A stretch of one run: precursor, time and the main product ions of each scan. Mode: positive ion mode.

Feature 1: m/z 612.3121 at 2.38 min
strong (>30%): 612.309
medium (5-30%): 597.290 585.320 567.288 467.236 450.204 444.656 402.244 310.148 286.160 233.068 229.089 222.092 201.088 198.113 173.086 143.078 114.066

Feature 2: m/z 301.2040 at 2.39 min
strong (>30%): 283.174
medium (5-30%): 284.178 177.111 133.085 89.059

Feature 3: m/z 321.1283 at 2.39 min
strong (>30%): 319.136
medium (5-30%): 321.130 261.129 245.089 175.084
weak (<5%): 203.077

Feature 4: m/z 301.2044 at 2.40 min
strong (>30%): 283.174
medium (5-30%): 284.177 177.112 133.085 89.059
weak (<5%): 195.123

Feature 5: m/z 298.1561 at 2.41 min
strong (>30%): 283.174 89.059
medium (5-30%): 177.111 133.085 103.038
weak (<5%): 87.044

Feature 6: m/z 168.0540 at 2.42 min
strong (>30%): 168.053 84.959
medium (5-30%): 162.001 154.049 149.963 148.053 139.050 126.041 113.035 105.034
weak (<5%): 155.046 152.071 149.027 145.810 138.101 102.970 90.060

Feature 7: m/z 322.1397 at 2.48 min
strong (>30%): 322.141
medium (5-30%): 320.131 281.994 279.131 278.158 276.128 251.099 233.127 233.093 207.100 207.049 178.089 148.072 143.071 134.060 132.080 116.076 105.066

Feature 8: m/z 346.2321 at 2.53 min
strong (>30%): 327.201 133.085 89.059
medium (5-30%): 329.206 328.205 177.111 134.087
weak (<5%): 344.225 283.174 221.138

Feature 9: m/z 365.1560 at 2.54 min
strong (>30%): 365.157 363.161
medium (5-30%): 305.156

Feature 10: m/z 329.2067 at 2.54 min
strong (>30%): 327.200 177.110 133.085 89.059
medium (5-30%): 329.206 283.175 239.148 221.136 178.116 134.087
weak (<5%): 90.064

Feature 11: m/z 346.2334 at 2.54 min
strong (>30%): 328.204 327.201 133.085 89.059
medium (5-30%): 344.227 221.138 177.111
weak (<5%): 329.205 134.089

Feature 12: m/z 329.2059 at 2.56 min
strong (>30%): 327.200 177.110 133.085 89.059
medium (5-30%): 283.179 221.139 134.090 90.063
weak (<5%): 239.147 178.116

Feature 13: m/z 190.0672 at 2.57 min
strong (>30%): 190.068 161.063
medium (5-30%): 167.978 148.060 139.050 136.091 131.000 116.962 88.939
weak (<5%): 162.067

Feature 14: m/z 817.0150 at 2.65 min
strong (>30%): 421.000 419.005
medium (5-30%): 422.997 422.002 420.008 417.993 416.992 240.983 238.982 163.014
weak (<5%): 221.018

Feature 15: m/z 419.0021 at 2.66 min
strong (>30%): 419.003
medium (5-30%): 371.231 364.949 346.980 327.985 326.979 317.001 308.995 240.984 238.982 227.987 221.015 219.018 218.008 213.100 200.992 163.013 158.997

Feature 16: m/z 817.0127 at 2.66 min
strong (>30%): 420.999 419.002
medium (5-30%): 424.003 422.998 422.004 420.005 417.992 417.498 416.996 416.001 238.986

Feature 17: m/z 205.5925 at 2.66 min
strong (>30%): 189.044 183.079 161.065 139.051
medium (5-30%): 182.953 181.036 181.013 178.049 175.085 162.062 161.011 159.038 149.042 148.056 147.024 145.015 126.043 113.031

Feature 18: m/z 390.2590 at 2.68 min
strong (>30%): 371.226 133.085 89.059
medium (5-30%): 388.254 373.233 372.230 221.137 177.111

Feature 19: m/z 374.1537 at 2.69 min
strong (>30%): 372.232 133.085 132.064
medium (5-30%): 344.167 328.991 327.998 315.100 295.164 243.088 227.176 215.102 178.109 177.108 169.098 147.039 134.089 133.064 86.058

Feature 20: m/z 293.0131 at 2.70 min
strong (>30%): 293.013
medium (5-30%): 291.163 273.036 271.034 263.849 212.117 201.006 199.102 198.118 193.137 190.137 157.079 149.071 139.108 118.022 116.069 109.101 101.008

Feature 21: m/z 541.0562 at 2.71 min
strong (>30%): 271.030 156.010
medium (5-30%): 273.028 272.033

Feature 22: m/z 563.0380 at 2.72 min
strong (>30%): 293.013
medium (5-30%): 322.103 295.012 294.018

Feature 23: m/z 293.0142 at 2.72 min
strong (>30%): 293.012
medium (5-30%): 291.159 271.028 247.875 246.810 175.085 157.011 123.091 122.015 110.095 81.068 79.058
weak (<5%): 247.042 182.097 174.059 154.984 154.046 121.085

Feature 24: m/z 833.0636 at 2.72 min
strong (>30%): 293.013
medium (5-30%): 564.047 563.041 311.025 295.010 294.016

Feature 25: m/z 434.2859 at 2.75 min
strong (>30%): 432.280 415.253 133.085
medium (5-30%): 417.259 416.257 221.137 177.111 89.059
weak (<5%): 371.226

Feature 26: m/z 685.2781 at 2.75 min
strong (>30%): 415.255 133.084
medium (5-30%): 682.247 622.050 614.592 417.258 416.265 363.117 332.938 271.035 203.961 195.134 177.114 156.011 89.059
weak (<5%): 397.253 256.125 255.072

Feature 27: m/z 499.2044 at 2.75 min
strong (>30%): 454.206 453.198
medium (5-30%): 497.262 496.245 485.251 484.287 479.246 479.182 453.254 409.181 365.149 358.204 251.078 233.070 227.118 189.044 184.085 166.084

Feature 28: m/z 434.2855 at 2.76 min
strong (>30%): 432.281 415.254 133.085
medium (5-30%): 417.259 416.257 221.138 177.111 89.059

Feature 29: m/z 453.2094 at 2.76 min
strong (>30%): 453.211 451.215
medium (5-30%): 393.208
weak (<5%): 394.215

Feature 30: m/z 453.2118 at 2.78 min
strong (>30%): 451.215
medium (5-30%): 453.212 393.209

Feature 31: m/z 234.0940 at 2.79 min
strong (>30%): 234.093
medium (5-30%): 219.949 212.944 211.142 210.943 205.089 203.065 199.029 193.040 184.965 183.077 169.057 161.063 147.114 138.033 126.045 108.029 89.060

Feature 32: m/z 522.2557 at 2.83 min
strong (>30%): 522.259 520.301
medium (5-30%): 519.195 503.317 503.272 503.189 486.232 391.199 383.227 361.179 329.040 267.019 264.124 243.041 194.065 148.106 116.070 96.919

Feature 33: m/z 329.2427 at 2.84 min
strong (>30%): 329.244
medium (5-30%): 327.223 321.092 311.212 306.184 294.118 255.065 211.106 205.100 198.252 197.964 194.020 177.163 125.068 115.040 98.093 93.055 86.091

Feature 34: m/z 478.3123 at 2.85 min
strong (>30%): 476.306 459.280 133.085 89.059
medium (5-30%): 461.285 460.284 221.137 177.111
weak (<5%): 265.164

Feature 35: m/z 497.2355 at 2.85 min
strong (>30%): 497.236
weak (<5%): 495.217 485.894 482.239 480.222 479.974 468.113 391.115 308.122 272.102 264.968 196.125 193.132 171.069 141.997 132.071 120.081 116.064

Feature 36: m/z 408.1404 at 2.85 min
strong (>30%): 249.085 203.082 132.064
medium (5-30%): 408.134 361.957 314.132 296.127 267.128 221.089 219.074 190.995 178.053 176.974 164.034 133.066 120.084 119.087
weak (<5%): 181.063

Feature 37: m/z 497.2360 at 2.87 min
strong (>30%): 497.238 495.241
medium (5-30%): 437.234

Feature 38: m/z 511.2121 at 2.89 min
strong (>30%): 511.212
medium (5-30%): 509.227 509.188 486.507 451.222 414.088 347.215 273.976 207.058 163.020 132.066
weak (<5%): 495.251 425.047 285.167 279.124 259.084 229.105 82.068

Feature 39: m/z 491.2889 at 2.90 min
strong (>30%): 473.259 103.038
medium (5-30%): 491.287 474.263 437.234 427.255 279.142 235.120 221.139 191.088 177.112 147.066 133.085 89.059
weak (<5%): 455.246 87.042

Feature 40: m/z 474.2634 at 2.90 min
strong (>30%): 459.279 133.085 89.059
medium (5-30%): 460.284 265.163 221.136 177.112 103.037
weak (<5%): 371.229 309.186 87.043

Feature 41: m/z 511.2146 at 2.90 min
strong (>30%): 509.222
medium (5-30%): 511.220 452.217 451.214
weak (<5%): 393.209

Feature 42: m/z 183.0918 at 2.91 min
strong (>30%): 183.091
medium (5-30%): 159.968 141.957 136.076 115.053 101.946 97.968
weak (<5%): 177.957 147.109 131.972 125.967 113.964 93.019

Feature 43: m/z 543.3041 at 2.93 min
strong (>30%): 541.263
medium (5-30%): 528.274 503.125 263.988 197.143 189.090 183.080 151.094 121.081 89.059
weak (<5%): 511.185 441.195 429.198 333.139 263.025 177.110 176.883 111.043

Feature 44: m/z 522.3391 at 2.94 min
strong (>30%): 520.333 503.306 133.085 89.059
medium (5-30%): 505.312 504.310 221.137 177.111
weak (<5%): 522.338

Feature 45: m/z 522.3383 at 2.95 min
strong (>30%): 520.332 503.306 133.085 89.059
medium (5-30%): 522.339 505.310 504.310 221.137 177.111

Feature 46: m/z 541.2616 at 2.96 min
strong (>30%): 541.261
medium (5-30%): 539.270
weak (<5%): 539.707 539.211 522.212 503.150 499.959 481.247 456.236 438.056 410.022 407.154 401.099 270.141 221.133 186.011 184.015 169.078

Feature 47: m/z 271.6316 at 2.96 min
strong (>30%): 251.080 249.118 233.068 227.104 207.054 205.089 183.079 163.026 161.064
medium (5-30%): 252.074 196.084 189.042 181.037 174.068 145.017 139.052 103.022 89.058

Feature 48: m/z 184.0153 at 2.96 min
strong (>30%): 184.015
medium (5-30%): 167.070 159.964 142.057 141.960 113.959 97.968 89.046
weak (<5%): 126.009

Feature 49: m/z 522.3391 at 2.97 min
strong (>30%): 520.333 503.306 133.085 89.059
medium (5-30%): 505.315 504.309 265.162 221.137 177.111
weak (<5%): 522.336

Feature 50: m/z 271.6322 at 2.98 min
strong (>30%): 251.077 249.115 233.069 227.104 207.057 205.094 189.042 183.079 163.023 145.020
medium (5-30%): 259.078 255.253 196.084 193.246 174.071 161.064 158.011 89.063

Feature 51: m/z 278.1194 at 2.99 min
strong (>30%): 278.118
medium (5-30%): 247.101 234.123 233.073 228.127 227.103 226.147 205.088 203.003 199.057 183.077 182.058 174.073 168.051 161.094 161.044 147.038 103.030

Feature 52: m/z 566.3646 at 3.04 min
strong (>30%): 564.359 547.333
medium (5-30%): 566.365 548.336 177.111 133.085 89.059
weak (<5%): 221.138

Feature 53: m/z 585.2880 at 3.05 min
strong (>30%): 585.288 583.292
medium (5-30%): 525.287
weak (<5%): 526.283

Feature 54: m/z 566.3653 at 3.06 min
strong (>30%): 564.360 547.333 133.085 89.059
medium (5-30%): 566.364 548.335 177.111
weak (<5%): 549.334 221.139

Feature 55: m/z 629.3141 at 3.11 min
strong (>30%): 629.314
weak (<5%): 627.318 626.309 615.288 533.734 507.749 488.174 482.384 445.233 377.092 360.156 316.162 315.664 315.159 274.096 269.134 247.050 173.054

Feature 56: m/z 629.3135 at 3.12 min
strong (>30%): 629.313 627.322
weak (<5%): 570.323 569.326 173.027

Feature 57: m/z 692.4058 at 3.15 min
strong (>30%): 692.410 675.370 89.057
medium (5-30%): 676.359 673.354 667.496 576.132 543.213 536.335 518.972 493.668 490.895 435.521 367.182 366.158 177.113 133.082 87.044

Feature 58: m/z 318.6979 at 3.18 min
strong (>30%): 177.111 155.098 133.085 124.081 89.059
medium (5-30%): 221.135 199.124 146.092 102.067 80.055

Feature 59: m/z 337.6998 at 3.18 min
strong (>30%): 315.162 166.088 144.073 133.084 89.060
medium (5-30%): 329.185 321.120 303.112 277.097 262.125 254.140 233.066 218.097 210.112 205.091 188.102 177.112 145.015

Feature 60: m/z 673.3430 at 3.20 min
strong (>30%): 671.346
medium (5-30%): 673.342 671.278 613.341

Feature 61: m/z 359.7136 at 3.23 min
strong (>30%): 351.198 188.103 166.089 144.076 133.085 89.059
medium (5-30%): 351.702 351.668 341.204 337.170 329.188 254.140 251.079 233.068 232.128 210.113 177.112 90.062

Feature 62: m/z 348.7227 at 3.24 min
strong (>30%): 177.111 133.085 89.058
medium (5-30%): 347.173 340.210 254.139 221.137 190.117 175.095 166.092 155.100 144.075 124.082 102.069 87.045 80.055
weak (<5%): 243.158 146.093

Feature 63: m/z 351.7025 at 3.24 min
strong (>30%): 188.103 166.089 144.077 133.085 89.059
medium (5-30%): 283.173 221.137 217.107 210.115 178.115 177.112 167.097 107.068 90.062
weak (<5%): 266.168 144.003 135.101 87.042

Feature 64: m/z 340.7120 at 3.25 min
strong (>30%): 177.111 133.085 89.059
medium (5-30%): 221.137 199.126 155.098 146.093 124.081 102.067 80.055
weak (<5%): 168.107 164.104 111.071

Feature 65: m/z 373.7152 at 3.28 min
strong (>30%): 188.104 177.112 170.059 166.090 144.078 133.085 89.059
medium (5-30%): 373.713 301.158 265.165 232.131 221.138 215.085 210.114 178.108 175.098 169.076 116.066

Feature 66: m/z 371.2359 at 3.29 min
strong (>30%): 177.111 133.085 89.059
medium (5-30%): 369.179 362.220 283.174 243.151 221.137 199.125 188.102 170.060 166.088 155.099 144.074 134.094 124.081 102.067 80.053

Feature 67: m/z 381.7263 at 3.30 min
strong (>30%): 373.212 188.102 177.113 166.089 133.085 89.059
medium (5-30%): 373.712 362.222 351.700 254.146 232.128 221.137 219.121 210.118 175.096 144.076 134.088 87.042

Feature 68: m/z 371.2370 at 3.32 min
strong (>30%): 177.111 133.086 89.059
medium (5-30%): 362.724 362.220 309.197 265.167 221.136 199.129 170.058 168.105 166.091 155.097 144.075 124.081 102.067 87.045 80.053

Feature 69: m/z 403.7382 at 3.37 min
strong (>30%): 395.226 188.103 166.089 144.078 133.085 89.059
medium (5-30%): 395.728 393.753 384.738 384.242 382.020 298.172 254.143 232.129 221.134 210.118 199.125 177.112

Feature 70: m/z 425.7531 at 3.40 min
strong (>30%): 417.241 210.116 188.104 177.111 166.089 133.085 89.059
medium (5-30%): 417.748 407.251 406.750 406.244 373.216 276.156 254.140 233.066 232.129 221.140 144.073

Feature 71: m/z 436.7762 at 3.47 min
strong (>30%): 221.140 177.112 133.085 89.058
medium (5-30%): 436.782 435.216 428.260 309.187 265.171 243.147 219.124 199.125 166.089 155.098 146.097 104.047 103.037 87.042

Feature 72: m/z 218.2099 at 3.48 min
strong (>30%): 218.212
medium (5-30%): 200.201 106.084 88.074
weak (<5%): 214.948 202.100 190.037 172.123 148.930 135.928 119.082

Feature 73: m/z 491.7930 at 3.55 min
strong (>30%): 491.787 483.280 232.126 221.136 193.048 177.113 133.085 89.059
medium (5-30%): 483.787 480.801 475.215 210.117 194.054 188.103 166.092 149.022 144.079 87.045

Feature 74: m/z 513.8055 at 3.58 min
strong (>30%): 513.805 505.291 177.112 133.085 89.058
medium (5-30%): 505.800 503.318 502.821 494.305 276.157 265.161 254.141 232.127 210.116 188.105 166.089 144.078 134.091

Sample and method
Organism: Homo sapiens
Instrument: maXis impact HD
Study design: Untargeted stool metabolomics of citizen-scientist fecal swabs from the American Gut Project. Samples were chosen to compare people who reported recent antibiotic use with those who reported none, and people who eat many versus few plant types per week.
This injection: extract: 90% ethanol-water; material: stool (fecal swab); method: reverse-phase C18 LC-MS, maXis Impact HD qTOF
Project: American Gut Phase 1 - Metabolomics
Accession: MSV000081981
